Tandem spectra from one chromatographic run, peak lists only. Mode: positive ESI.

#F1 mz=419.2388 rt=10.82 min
401.2827:100 363.2096:31 402.2322:25 359.2105:24 383.2828:15 331.2222:11 361.2163:11 400.4733:9 373.3109:8 375.3242:8 384.3277:7 319.2137:7 123.0952:6 275.1684:6

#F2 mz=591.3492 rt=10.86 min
573.4197:100 574.4738:42 461.3375:30 533.2917:21 531.4269:15 529.3991:11 503.3907:10 556.4358:10 555.3469:9 403.3339:8 517.5103:7 535.3122:7 491.3124:6 545.5138:6

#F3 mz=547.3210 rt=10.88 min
529.4305:100 530.3633:83 417.2646:37 487.2565:23 459.2688:20 528.5507:19 511.3977:18 489.4204:18 237.2480:15 485.4121:14 503.2463:13 311.2450:13 512.3735:10 473.2836:10

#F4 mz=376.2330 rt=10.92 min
359.2094:100 341.2757:40 157.0619:38 99.0321:35 358.4286:35 113.1167:12 97.0696:11 115.0933:10 169.1399:8 357.1602:8 301.3038:7 340.3935:6 316.1749:6 299.2395:6

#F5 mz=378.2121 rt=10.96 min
360.2831:100 361.2708:77 99.0424:50 115.1335:45 101.0983:40 157.0767:39 248.1341:39 113.0849:34 123.0540:33 97.1192:31 141.1293:31 342.9951:23 111.0788:18 125.1219:13

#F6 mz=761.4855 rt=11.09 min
219.1610:100 744.5742:16 688.4406:15 743.8528:12 632.3777:7 203.1076:6 631.4830:5 576.2932:4 520.0491:4 742.8708:3 687.4152:3 701.4438:2 575.3696:1 179.1674:1

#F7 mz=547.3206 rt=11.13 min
529.4614:100 530.4274:47 417.3359:22 528.6783:20 487.3983:19 459.3788:16 489.5324:14 511.2570:12 503.1465:12 512.3422:10 311.3480:10 237.2649:8 501.5618:7 486.4508:6

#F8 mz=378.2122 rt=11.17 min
360.3999:100 361.3246:72 115.1527:58 157.1398:55 99.0379:55 113.1438:49 123.1207:48 141.1317:38 248.2237:37 343.2577:29 318.2156:28 137.1258:25 125.1022:21 332.2986:20

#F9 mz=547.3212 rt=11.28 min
529.4261:100 530.4419:46 487.3119:29 417.2563:22 489.3556:17 528.5591:17 459.3772:12 512.3619:12 503.3806:11 485.3289:11 311.2898:10 511.3902:9 359.3336:8 501.4734:7

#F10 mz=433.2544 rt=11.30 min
415.3014:100 416.2365:78 373.2126:25 313.2490:15 389.2490:15 345.0694:12 398.3134:11 414.3684:11 417.0877:10 263.2606:10 333.2986:9 397.2534:9 123.0494:8 289.2825:8

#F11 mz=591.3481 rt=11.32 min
573.4811:100 574.4638:55 461.3715:36 533.3898:25 531.3674:25 503.2702:15 555.3743:13 572.5784:11 556.3271:9 529.4620:9 515.4153:9 487.3058:8 363.2836:8 545.4744:7

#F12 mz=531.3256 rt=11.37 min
513.3821:100 514.2922:43 401.2410:37 471.1992:27 443.2138:26 496.3448:22 473.2257:21 475.2940:20 495.3490:15 341.0967:14 487.4026:13 485.2873:12 269.1819:12 512.5707:10

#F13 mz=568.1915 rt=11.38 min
355.0707:100 237.0795:69 281.0511:53 223.0632:41 299.0612:38 285.0098:29 415.0359:18 149.0443:17 478.1740:8 225.0386:7 283.0411:7 456.4387:6 249.0921:6 321.2459:6

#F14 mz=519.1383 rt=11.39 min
281.0515:100 299.0623:87 149.0452:72 344.9771:33 415.0373:23 221.0852:20 326.9671:17 341.0179:16 147.0655:15 359.0268:11 167.0558:11 239.0919:6 144.9964:4 451.3483:4

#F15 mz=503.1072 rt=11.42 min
149.0452:100 281.0515:87 299.0623:74 415.0375:47 344.9771:39 221.0849:24 326.9666:23 341.0181:20 147.0659:20 359.0292:18 167.0557:15 239.0956:9 225.0424:2 399.0077:2

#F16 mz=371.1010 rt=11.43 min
285.0099:100 355.0705:70 266.9993:36 281.0519:9 149.0450:6 299.0625:5 268.9788:4 339.0396:2 91.0569:1 133.0870:1

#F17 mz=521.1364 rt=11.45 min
505.1510:100 283.0899:30 281.1173:19 503.4314:13 504.3406:10 282.0476:8 299.0643:7 301.0286:7 502.5902:4 300.0553:3 461.3404:3 485.4527:2 417.0973:2 463.4312:2

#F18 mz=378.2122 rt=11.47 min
360.2770:100 361.1709:53 97.1246:52 99.0879:44 115.1550:43 157.0189:41 248.1692:41 101.0905:33 113.1272:33 111.0494:31 123.1095:28 318.1657:26 141.1227:20 142.1516:18

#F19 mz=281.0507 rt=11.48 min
263.1768:100 245.2315:23 235.2012:14 221.2053:14 207.1274:8 123.1141:8 193.1795:8 223.2275:7 253.1231:6 239.2319:5 203.2236:5 262.1302:5 151.1869:4 111.0978:4

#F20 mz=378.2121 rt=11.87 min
360.2910:100 99.0513:70 361.2282:69 248.2225:46 97.1332:46 157.1082:45 115.1426:44 95.0561:41 123.1278:36 111.0960:34 113.1378:27 141.1429:23 343.2458:19 139.0717:19

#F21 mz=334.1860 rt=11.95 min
317.2104:100 316.1805:62 99.0725:28 169.0763:27 115.1299:25 101.1275:24 149.0999:19 109.1371:18 299.2615:18 171.2162:18 113.1096:18 298.3589:17 274.1913:14 157.1988:12

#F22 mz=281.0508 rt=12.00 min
281.0518:100 235.1322:1 245.1549:1 263.1280:1 265.0194:1 123.0806:1 193.0844:1 193.1213:1 235.1691:1 263.1664:1 221.1168:1 137.0963:1 109.1017:1 223.0947:1

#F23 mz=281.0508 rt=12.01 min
263.2065:100 235.1744:24 221.0279:21 245.2789:19 193.2165:10 223.1281:10 123.1360:9 239.2296:8 207.1749:7 151.1158:7 179.2275:5 169.0907:5 262.2699:5 217.2084:5

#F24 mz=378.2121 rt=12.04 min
360.2667:100 361.2461:82 115.1253:63 99.1340:62 97.0465:56 157.0665:41 113.1387:35 248.2417:30 111.1315:29 101.0764:28 123.1414:27 141.1414:26 318.2595:21 343.1915:20

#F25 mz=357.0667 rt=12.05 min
357.0685:100 287.0074:65 286.0106:26 268.9967:23 285.0102:22 268.0000:10 266.9993:8 341.0385:2 270.9783:2 91.0572:1 225.2598:1 111.9880:1 112.1219:1 201.7740:1

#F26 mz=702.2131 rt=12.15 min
355.0707:100 359.0299:29 341.0186:27 285.0092:26 223.0643:24 281.0509:24 299.0628:19 184.0737:15 225.0432:13 149.0448:10 267.0002:10 429.0897:9 288.2065:4 503.8958:4

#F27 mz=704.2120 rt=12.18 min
669.1270:100 447.1257:55 431.1581:32 445.1550:27 373.1672:20 371.1377:19 446.1714:17 223.0521:13 372.1889:12 429.1899:12 355.1360:11 430.0770:10 297.1666:7 357.1691:7

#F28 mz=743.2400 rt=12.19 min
725.4238:100 613.3664:76 724.5064:55 683.2387:44 655.3651:43 513.3025:35 685.4552:35 499.3897:32 369.1492:31 497.2917:31 599.4667:28 237.1010:26 495.2482:25 699.1907:25

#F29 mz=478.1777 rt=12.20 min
371.1504:100 460.3626:24 461.3055:18 459.4559:13 297.2271:10 416.8520:4 348.2738:3 157.1558:3 419.3649:3 441.4040:3 417.6594:3 420.4694:3 363.3558:2 169.1069:2

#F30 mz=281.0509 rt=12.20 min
263.2041:100 235.2097:28 245.1363:18 221.1427:15 123.1024:12 223.1393:11 193.1758:11 239.1532:9 109.1278:7 267.1657:5 167.1989:5 207.1603:5 262.2184:4 169.0223:4

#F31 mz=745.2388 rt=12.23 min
685.5444:100 727.4342:49 615.4100:43 728.7458:15 686.6259:15 699.3419:14 523.2594:12 657.4718:12 613.4775:11 655.3396:10 624.5400:10 561.6597:9 445.1714:9 398.9437:9

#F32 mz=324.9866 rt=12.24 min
307.2313:100 279.2583:21 306.1830:21 265.3098:19 289.2567:19 267.1465:18 237.2453:15 123.0780:15 211.1136:11 251.1890:10 283.2205:10 183.1901:7 249.2257:7 165.1453:6

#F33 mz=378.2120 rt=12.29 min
360.2848:100 361.2604:68 99.0521:65 248.1717:45 115.1460:45 97.0703:42 157.1241:36 141.1177:32 113.0380:32 318.0706:30 111.0237:29 123.1499:27 101.0907:21 231.1544:19

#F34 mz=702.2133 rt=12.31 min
355.0706:100 341.0175:43 359.0301:36 223.0641:35 281.0511:31 285.0098:31 184.0740:18 299.0642:15 266.9990:15 149.0444:14 429.0885:12 225.0426:11 452.5207:7 332.8029:6

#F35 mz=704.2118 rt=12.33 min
669.2712:100 447.1628:64 431.2293:36 445.1391:35 373.1516:25 371.2095:22 668.5770:19 223.1127:14 297.2025:14 430.2587:14 653.0403:14 429.1314:13 446.2172:13 357.0635:12

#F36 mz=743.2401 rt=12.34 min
725.4496:100 613.4271:57 685.3761:53 683.3766:42 439.4633:28 497.4095:26 465.3969:26 409.0409:22 726.7016:21 351.2112:20 734.5795:20 684.4749:20 499.3325:19 571.2616:18

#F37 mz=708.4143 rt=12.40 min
621.2725:100 690.6098:19 622.3646:16 578.4865:9 589.0269:9 691.6667:9 287.2320:8 680.5869:8 418.4565:7 184.1207:6 583.5807:6 464.5459:6 645.2291:6 508.3973:6

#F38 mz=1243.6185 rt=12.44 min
622.4332:100 621.3693:63 623.3779:59 509.4664:2 510.2416:2 566.2840:2 1199.5297:1 1076.0928:1 639.2415:1 565.2488:1 651.0396:1

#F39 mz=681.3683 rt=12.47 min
622.3270:100 621.2511:41 639.3399:23 551.1822:10 593.4750:6 421.2751:5 663.6217:5 437.3524:5 625.2507:4 407.0762:4 493.2520:4 185.9152:4 664.6750:4 623.1733:4

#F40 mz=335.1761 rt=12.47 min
279.1056:100 243.1772:49 271.2248:37 223.0956:19 277.2306:12 317.2648:10 215.1938:8 213.2208:7 281.1725:7 205.1674:5 283.2577:3 193.0198:3 295.1419:3 305.2147:2

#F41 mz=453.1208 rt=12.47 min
223.0524:100 453.1237:53 397.0609:42 241.0629:23 279.1150:9 159.0807:5 297.1256:5 175.0158:4 205.0416:3 143.0857:3 141.0703:2 211.0524:1 239.0471:1 147.0210:1

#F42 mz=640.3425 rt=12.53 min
623.3682:100 584.3088:32 434.1592:18 622.3878:17 433.2133:12 510.4915:6 580.1614:5 583.2164:5 605.2936:5 396.2179:4 582.4166:4 577.2495:4 388.3083:3 632.5328:3

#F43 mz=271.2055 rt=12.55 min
215.1284:100 159.0775:38 121.1082:17 253.1645:16 225.1339:7 235.1744:7 213.1125:6 197.2075:5 171.2097:4 137.1305:4 113.1439:4 229.2034:4 123.1311:4 187.0433:2

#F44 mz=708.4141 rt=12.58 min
621.5162:100 622.4807:32 648.4938:25 690.6115:24 404.4130:23 562.4288:22 623.4987:21 494.1667:21 689.9818:21 184.1215:21 691.5891:20 673.5468:19 634.4017:19 578.4623:19

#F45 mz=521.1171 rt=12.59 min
281.0456:100 503.0876:84 223.0340:65 299.0116:61 297.0614:55 504.1577:8 489.1966:6 225.0204:6 207.0196:6 461.3683:4 283.1815:3 209.0953:2 391.3306:2 505.1490:2

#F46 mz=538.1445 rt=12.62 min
520.9489:100 519.4208:8 480.2668:6 478.3785:5 477.4733:5 479.3093:4 521.6855:4 505.2183:4 503.5520:3 408.3366:3 449.3474:3 299.3086:3 352.2611:3 493.5574:2

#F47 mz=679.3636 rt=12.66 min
184.0929:100 661.3824:66 662.5815:48 619.4527:25 621.5107:23 549.5444:22 505.4917:14 491.3129:13 565.2382:11 591.4360:10 605.3257:10 185.1166:9 531.4373:8 547.2757:8

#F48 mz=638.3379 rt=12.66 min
582.2469:100 526.1850:31 581.2443:15 393.0872:11 525.1832:10 394.0901:5 337.0218:4 470.1212:4 97.0647:3 99.0439:3 115.0757:2 314.9521:2 338.0279:2 554.6212:2

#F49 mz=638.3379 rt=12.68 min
582.2906:100 581.3270:16 621.4276:12 620.5005:8 526.2775:4 580.3223:4 603.5498:3 508.3949:2 578.4352:2 550.1512:2 582.9766:2 619.6929:2 564.4255:2 339.2723:2

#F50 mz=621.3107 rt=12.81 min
565.2307:100 621.3179:57 509.1949:36 335.1677:16 271.1978:13 241.1946:8 433.2610:5 279.1121:5 215.1151:4 453.2028:4 565.8586:3 377.1050:2 243.1701:2 441.3026:2

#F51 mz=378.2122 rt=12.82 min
360.3262:100 361.2520:80 115.1337:58 248.1199:52 141.0541:50 113.0124:42 123.0915:39 157.1095:32 111.1068:28 139.1448:25 142.0928:24 155.1037:20 117.1477:19 319.3289:19

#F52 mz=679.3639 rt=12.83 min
184.0384:100 661.3965:17 662.4618:9 185.0352:9 549.4091:6 619.4720:4 621.4391:4 591.3782:3 623.4376:2 489.1501:2 575.5158:2 435.2601:1 419.1857:1 505.3159:1

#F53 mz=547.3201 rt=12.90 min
529.4818:100 530.4265:60 528.7542:34 237.2665:26 487.3049:24 417.3803:19 311.2236:18 489.3740:18 511.5342:16 473.4738:12 459.4535:11 209.1435:10 321.3286:8 512.4453:7

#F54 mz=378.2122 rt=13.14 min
360.2265:100 361.2110:62 97.0375:49 115.1571:47 113.0133:42 99.0881:41 248.2434:41 141.0902:30 123.1212:26 157.1240:20 111.0277:18 343.2098:17 359.2842:17 318.1435:17

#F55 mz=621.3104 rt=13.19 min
565.2355:100 621.3149:53 509.1684:15 377.0935:4 591.2862:3 565.8449:2 335.1265:2 271.2273:2 453.1220:2 433.1654:2 363.1456:1 321.0388:1 535.2078:1

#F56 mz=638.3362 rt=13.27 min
582.2462:100 526.1846:34 581.2420:12 525.1799:11 393.0865:10 394.0899:9 337.0249:5 99.0436:3 470.1218:3 491.3403:2 97.0648:2 153.9756:2 506.1820:2 275.0107:2

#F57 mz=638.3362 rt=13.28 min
582.3052:100 581.2581:15 621.4672:15 620.3919:12 580.3719:9 629.6920:5 578.4177:5 508.5573:4 549.9842:4 526.2706:4 603.5009:4 507.5348:3 602.5806:2 416.0786:2

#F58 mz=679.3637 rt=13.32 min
184.0721:100 661.5289:22 662.5508:12 549.2910:9 185.0806:6 660.5121:4 618.9160:4 435.3579:3 621.5063:3 619.5936:3 591.5045:3 475.2232:3 491.4402:3 605.3707:2

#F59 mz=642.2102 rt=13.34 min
355.0703:100 237.0795:50 285.0098:25 281.0519:20 299.0620:19 359.0291:15 341.0186:14 223.0634:13 266.9996:9 429.0881:7 149.0459:5 371.1020:5 379.8341:4 357.1680:4

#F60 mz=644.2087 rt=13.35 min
595.2192:100 373.1623:32 609.2669:22 447.1699:20 594.5370:19 357.0958:15 371.1270:13 372.1434:9 223.0488:8 445.2147:7 225.0955:7 579.1833:6 446.1779:6 355.0891:6

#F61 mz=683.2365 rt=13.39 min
595.1815:100 665.7767:64 553.3060:38 665.0249:32 623.4377:29 595.9940:24 381.2628:22 625.5448:22 439.3715:18 323.3156:18 609.4808:16 495.4363:16 339.2429:16 637.4910:15

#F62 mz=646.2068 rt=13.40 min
597.2212:100 611.3930:26 373.1415:20 375.1227:16 596.3181:16 357.1091:14 449.2050:13 374.1321:12 448.2131:10 447.1804:9 359.1775:9 595.4878:8 581.2300:7 628.4434:7

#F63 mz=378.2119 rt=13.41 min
360.3320:100 361.1630:59 98.9455:46 115.0375:43 248.1086:35 157.0063:32 97.0907:30 141.0142:29 123.1274:25 231.0963:23 111.1085:21 113.1214:20 101.1260:19 343.2039:18

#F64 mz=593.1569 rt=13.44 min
575.5324:100 355.1401:97 463.3142:27 574.5579:27 533.3455:24 576.5571:21 535.2776:21 585.0240:18 577.3222:17 505.3824:16 371.1820:15 547.4750:13 532.6870:13 584.1107:12

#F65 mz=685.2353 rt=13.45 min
667.4233:100 625.2975:53 555.3425:51 597.0162:47 668.5727:44 527.2662:34 666.4865:31 497.1548:27 441.3243:27 650.4687:26 627.3060:26 453.3586:25 309.0613:25 411.3614:24

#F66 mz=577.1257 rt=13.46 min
559.4488:100 355.1234:95 221.0838:68 415.0227:38 489.1060:36 558.4990:36 281.0469:35 517.4213:26 519.4850:23 568.8011:22 265.3035:22 541.3633:20 239.1992:18 560.4662:14

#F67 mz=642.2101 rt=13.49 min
355.0705:100 237.0795:46 299.0622:22 281.0510:20 285.0105:16 341.0208:14 371.1023:10 429.0890:8 149.0446:8 607.5204:7 562.1605:7 346.1862:7 380.6909:7 240.2432:7

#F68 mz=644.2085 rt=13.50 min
595.1334:100 373.1773:26 447.1613:23 371.1992:16 609.3377:16 357.1558:14 356.0789:11 627.4749:11 593.8288:10 372.2024:9 223.0699:9 225.0429:7 355.0024:7 446.1427:5

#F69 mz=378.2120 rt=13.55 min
360.2632:100 361.1198:91 99.0611:77 248.1172:59 115.1021:51 97.1168:45 123.0848:40 113.0277:36 140.9806:35 111.0402:33 343.1609:27 101.0934:26 137.0547:26 359.2821:24

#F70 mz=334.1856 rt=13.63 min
317.2418:100 316.2969:64 115.0447:28 171.1580:26 101.1389:24 169.1576:22 274.1518:21 299.1584:21 167.0774:20 111.0434:15 113.1469:15 149.1620:14 157.0859:14 267.2155:12

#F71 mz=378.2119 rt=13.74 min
360.2877:100 361.2351:79 99.0270:54 113.1221:48 157.1392:44 248.1709:40 101.0464:39 97.0502:33 110.9856:32 141.0790:31 123.1291:20 343.1726:18 155.0775:16 318.2254:15

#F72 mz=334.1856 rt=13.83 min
317.2288:100 316.3020:72 101.1172:41 97.0949:34 299.2104:27 171.1938:27 169.0454:25 109.1103:18 149.1678:17 99.1050:15 167.1211:15 204.0601:14 298.3227:13 274.2241:12

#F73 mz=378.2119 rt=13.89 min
361.2107:100 360.2692:88 99.0357:81 115.1337:53 113.1236:48 97.1281:46 157.0753:46 111.1374:43 248.0805:39 123.1539:38 318.2284:30 332.2459:24 141.1703:23 231.2488:23

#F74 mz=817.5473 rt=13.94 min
687.4789:100 799.6052:92 800.7676:73 219.2269:65 729.3333:47 757.6484:46 433.3072:45 759.5486:38 573.4098:33 755.5944:33 629.4816:32 627.4816:30 773.7065:28 771.7134:24

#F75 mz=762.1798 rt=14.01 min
534.9698:100 184.0736:59 149.0449:56 460.9512:29 221.0847:25 400.9840:20 147.0660:13 418.9898:9 239.0956:9 465.7322:9 225.0415:9 549.3458:8 490.7663:8 111.0153:7

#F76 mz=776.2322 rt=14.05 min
355.0704:100 184.0735:35 341.0179:32 285.0098:31 281.0512:30 359.0288:29 299.0622:28 223.0638:23 149.0449:14 266.9993:12 225.0435:10 429.0891:10 415.0375:5 371.1017:5

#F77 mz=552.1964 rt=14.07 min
445.1538:100 534.4218:59 535.4579:41 533.4329:28 494.2834:24 492.2858:19 219.2175:17 496.1472:16 464.1824:15 517.3200:15 491.3219:13 421.3733:12 394.1216:11 351.0788:10

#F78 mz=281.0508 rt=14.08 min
263.1452:100 235.2571:22 245.2168:22 221.1715:11 155.0950:7 267.1200:7 206.1506:6 237.1101:6 239.1561:6 253.2021:5 262.1974:5 181.2180:4 223.1190:4 227.1135:4

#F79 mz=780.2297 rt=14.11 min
745.2568:100 744.6084:38 507.1212:24 505.1295:19 373.1211:14 431.0985:13 447.1714:12 506.1732:11 357.0601:10 433.1170:9 449.1638:8 521.1818:8 374.0450:7 299.0670:6

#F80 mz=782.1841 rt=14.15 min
747.2054:100 597.5868:57 507.1196:15

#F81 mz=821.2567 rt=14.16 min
803.6618:100 549.5778:55 761.4802:54 762.5513:53 802.8312:50 575.6836:36 760.6303:32 691.4185:26 733.5297:26 756.4426:23 461.3197:20 565.2960:18 451.2882:17 633.4785:17

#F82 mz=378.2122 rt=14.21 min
360.2532:100 361.2080:75 99.0563:61 157.0007:43 141.1184:41 115.1493:36 97.0833:31 248.0727:31 111.1204:28 113.1160:22 137.0461:21 142.1097:19 318.2144:17 231.1579:17

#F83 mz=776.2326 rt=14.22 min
355.0707:100 285.0101:30 359.0293:29 341.0180:28 299.0623:27 184.0737:26 281.0516:25 223.0641:20 149.0450:15 225.0437:13 429.0893:12 266.9985:9 415.0374:7 371.1051:3

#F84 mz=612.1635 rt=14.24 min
355.0706:100 281.0516:67 223.0640:59 299.0623:56 225.0438:15 285.0099:11 297.0826:8 207.0323:4 266.9994:4 123.0420:3 371.1016:2 325.2730:2 221.0850:2 499.2404:1

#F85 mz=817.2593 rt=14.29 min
799.6385:100 687.4792:87 798.8891:48 757.6639:46 800.6788:30 758.8317:29 756.7770:22 729.5695:21 529.4153:21 443.3679:21 441.2291:20 513.3521:19 743.5154:19 629.4795:18

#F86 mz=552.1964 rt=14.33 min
355.0709:100 223.0642:45 299.0622:26 285.0097:22 281.0519:21 359.0304:16 341.0195:10 221.0847:9 266.9975:9 225.0435:8 371.1084:7 429.0859:6 310.8300:4 188.0006:4

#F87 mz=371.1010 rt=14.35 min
285.0101:100 355.0706:66 266.9995:35 281.0511:7 299.0619:6 149.0454:4 268.9788:4 339.0399:3 91.0572:2 223.0645:2 167.0551:1

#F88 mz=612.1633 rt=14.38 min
355.0706:100 281.0515:61 299.0622:53 223.0640:53 149.0451:19 225.0434:16 285.0100:10 297.0828:8 400.9851:7 475.0035:6 147.0657:4 267.0006:4 221.0850:3 207.0333:3

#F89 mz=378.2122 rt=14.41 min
360.2585:100 361.1848:73 98.9912:57 157.0966:52 248.1712:51 97.1228:46 115.1350:39 318.2159:34 141.1068:34 123.0695:26 111.0574:25 101.0954:22 343.2073:22 139.1802:18

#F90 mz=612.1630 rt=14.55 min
355.0706:100 223.0640:74 281.0515:65 299.0622:58 225.0434:22 285.0098:12 149.0450:9 297.0825:6 207.0329:5 266.9988:4 221.0850:3 400.9868:2 475.0003:2 209.0094:1

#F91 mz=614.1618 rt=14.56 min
357.0683:100 223.0639:67 281.0515:51 355.0703:46 299.0614:45 283.0490:41 225.0580:30 356.0718:30 301.0593:28 282.0517:24 300.0638:19 224.0645:17 285.0125:7 287.0068:6

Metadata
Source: Homo sapiens
Acquired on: LTQ Orbitrap Velos
Treatment: Ebola virus infection
Extract: chloroform/methanol lipid phase (MPLEx)
Method: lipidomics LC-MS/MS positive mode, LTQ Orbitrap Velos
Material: hepatocarcinoma cell line cells
Time: 24 h
Project: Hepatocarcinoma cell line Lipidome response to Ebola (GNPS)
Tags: omics, lipidomics, Ebola
Repository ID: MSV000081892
